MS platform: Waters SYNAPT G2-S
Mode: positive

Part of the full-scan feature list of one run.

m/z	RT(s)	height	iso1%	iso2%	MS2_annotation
271.206	353	1.2e4	21	-
285.185	353	1.1e4	-	-
295.205	353	7.9e3	-	-
389.229	353	5.7e3	-	-
269.136	353	5.4e3	-	-
431.186	353	5.1e3	-	-
596.189	353	3.8e3	-	-
330.228	357	5.9e4	22	31
374.253	357	8.2e3	-	-
469.204	357	7.9e3	-	-
372.238	357	5.5e3	-	-
203.106	357	4.0e3	-	-
567.275	362	2.0e4	-	-
455.224	362	1.3e4	-	-
316.194	362	1.2e4	-	-
435.198	362	1.1e4	-	-
411.162	362	8.3e3	23	-
299.167	362	5.3e3	-	-
427.157	362	3.7e3	-	-
435.162	362	3.5e3	-	-
310.201	365	1.1e6	15	-
308.186	365	3.0e5	-	-
313.219	365	6.9e4	12	-
247.094	365	3.1e4	-	-
251.127	365	2.6e4	17	-
455.188	365	2.4e4	21	-
249.112	365	1.8e4	-	-
531.203	365	1.8e4	-	-
189.091	365	1.4e4	-	-
207.102	365	1.3e4	-	-
147.081	365	9.6e3	-	-
263.089	365	9.3e3	-	-
161.096	365	9.1e3	-	-
253.143	365	8.5e3	-	-
489.248	365	6.6e3	-	-
273.110	365	6.0e3	-	-
121.101	365	5.0e3	-	-
131.086	365	4.0e3	-	-
121.065	365	3.6e3	-	-
385.147	365	3.5e3	-	-
145.065	365	3.5e3	-	-
221.154	365	3.5e3	-	-
105.070	365	3.1e3	-	-
300.217	370	9.4e5	14	2	C16H30NO4+
464.190	370	5.0e4	25	-	C23H30NO9+
449.178	370	1.2e4	-	-
291.119	370	1.0e4	-	-
139.112	370	7.2e3	-	-
263.126	370	7.1e3	-	-
322.199	370	5.2e3	-	-
149.096	370	4.7e3	-	-
332.185	370	4.5e3	-	-
233.153	370	4.4e3	-	-
527.245	370	4.2e3	-	-
187.148	370	4.0e3	-	-
203.070	370	3.7e3	-	-
237.110	370	3.0e3	-	-
151.112	370	2.9e3	-	-
330.227	374	6.5e4	-	-
365.120	374	1.7e4	-	-
507.257	374	1.5e4	-	-
457.203	374	1.0e4	25	-
283.206	374	1.0e4	-	-
297.167	374	8.9e3	-	-
409.146	374	8.0e3	-	-
253.195	374	7.5e3	-	-
351.141	374	4.5e3	-	-
133.101	374	3.7e3	-	-
297.221	374	3.0e3	-	-
354.100	377	1.6e5	-	-	C16H20NO6S+
347.221	377	8.6e4	-	-
274.144	377	8.0e4	-	-	C16H20NO3+
329.211	377	5.5e4	-	-
271.205	377	6.4e3	-	-
269.190	377	5.4e3	-	-
165.091	377	5.1e3	-	-
317.211	377	5.1e3	-	-
318.210	377	4.5e3	-	-
281.136	377	4.4e3	-	-
137.096	377	3.1e3	-	-
289.220	382	3.4e4	-	-
358.258	382	1.2e4	-	-
229.143	382	7.9e3	-	-
493.166	382	5.5e3	-	-
314.140	382	4.0e3	-	-
505.239	382	3.8e3	-	-
123.117	382	3.6e3	-	-
235.132	382	3.4e3	-	-
501.229	382	3.4e3	-	-
403.229	386	1.5e5	-	-
336.217	386	3.0e4	-	-
476.190	386	2.1e4	-	-
453.172	386	1.1e4	-	-
147.080	386	6.3e3	-	-
354.227	386	5.5e3	29	-
275.128	386	5.4e3	-	-
237.148	386	5.4e3	-	-
181.086	386	5.3e3	-	-
293.135	386	5.0e3	-	-
119.086	386	4.9e3	-	-
353.157	386	4.5e3	-	-
267.123	386	4.3e3	-	-
529.260	386	3.5e3	-	-
533.234	386	3.3e3	-	-
441.172	386	3.2e3	-	-
351.214	386	2.8e3	-	-
303.236	391	1.2e5	-	-
356.243	391	8.6e4	-	-
376.082	391	2.9e4	-	-
344.243	391	1.9e4	23	-
398.064	391	1.6e4	-	-
453.208	391	1.2e4	-	-
413.177	391	9.4e3	23	-
237.185	391	7.9e3	-	-
435.199	391	7.7e3	-	-
400.269	391	7.6e3	-	-
201.164	391	4.6e3	-	-
425.178	391	3.4e3	-	-
425.212	391	3.2e3	-	-
265.142	391	2.9e3	-	-
295.151	391	2.8e3	-	-
153.128	394	3.0e4	-	-
135.117	394	1.9e4	-	-
465.247	394	1.2e4	-	-
177.091	394	8.0e3	-	-
389.119	394	6.6e3	-	-
344.189	394	6.0e3	-	-
437.177	394	5.6e3	-	-
490.207	394	4.2e3	-	-
107.086	394	3.2e3	-	-
367.136	399	3.2e4	16	-
549.267	399	7.9e3	-	-
339.178	399	3.5e3	-	-
263.163	399	2.9e3	-	-
314.233	403	1.6e6	16	-
219.175	403	4.0e4	-	-
459.220	403	3.2e4	-	-
213.146	403	1.7e4	-	-
357.246	403	1.6e4	-	-
299.198	403	1.4e4	-	-
277.141	403	9.2e3	-	-
191.106	403	7.7e3	-	-
289.180	403	6.7e3	-	-
326.233	403	6.6e3	-	-
204.087	403	5.7e3	-	-
535.251	403	5.5e3	30	-
271.170	403	4.8e3	-	-
138.055	403	4.5e3	-	-
483.220	403	4.2e3	-	-
189.164	403	4.2e3	-	-
307.189	403	3.9e3	-	-
207.175	403	3.6e3	-	-
203.144	403	3.3e3	-	-
481.203	403	3.1e3	-	-
338.233	406	1.6e5	-	-
199.022	406	4.1e4	-	-
533.272	406	2.4e4	-	-
451.193	406	1.9e4	-	-
391.136	406	1.5e4	-	-
321.179	406	1.5e4	-	-
439.193	406	1.0e4	26	-
217.032	406	6.7e3	-	-
373.274	406	5.8e3	-	-
519.257	406	5.4e3	-	-
275.163	406	5.2e3	-	-
235.170	406	4.8e3	-	-
363.178	406	3.8e3	-	-
393.224	406	3.6e3	-	-
487.194	406	3.5e3	-	-
358.259	411	1.3e5	20	-
485.235	411	4.0e4	-	-
441.209	411	2.8e4	20	-
369.152	411	2.4e4	-	-
355.263	411	1.7e4	24	-
535.286	411	1.7e4	-	-
257.226	411	1.2e4	-	-
521.271	411	8.2e3	-	-
357.278	411	6.5e3	-	-
257.156	411	6.0e3	-	-
409.221	411	5.3e3	-	-
229.125	411	4.6e3	-	-
386.289	411	4.4e3	-	-
265.179	411	4.2e3	-	-
354.133	411	4.1e3	-	-
323.184	411	3.9e3	-	-
309.204	411	3.7e3	-	-
269.227	411	3.7e3	-	-
427.231	411	3.5e3	-	-
477.245	411	3.5e3	-	-
483.254	411	3.5e3	-	-
487.233	411	3.3e3	-	-
391.210	411	3.1e3	-	-
457.179	411	2.9e3	-	-
261.110	415	1.1e4	13	-
317.250	415	9.0e3	-	-
415.193	415	7.3e3	-	-
291.120	415	5.3e3	-	-
455.223	415	4.5e3	-	-
161.133	415	3.4e3	-	-
179.143	415	3.3e3	-	-
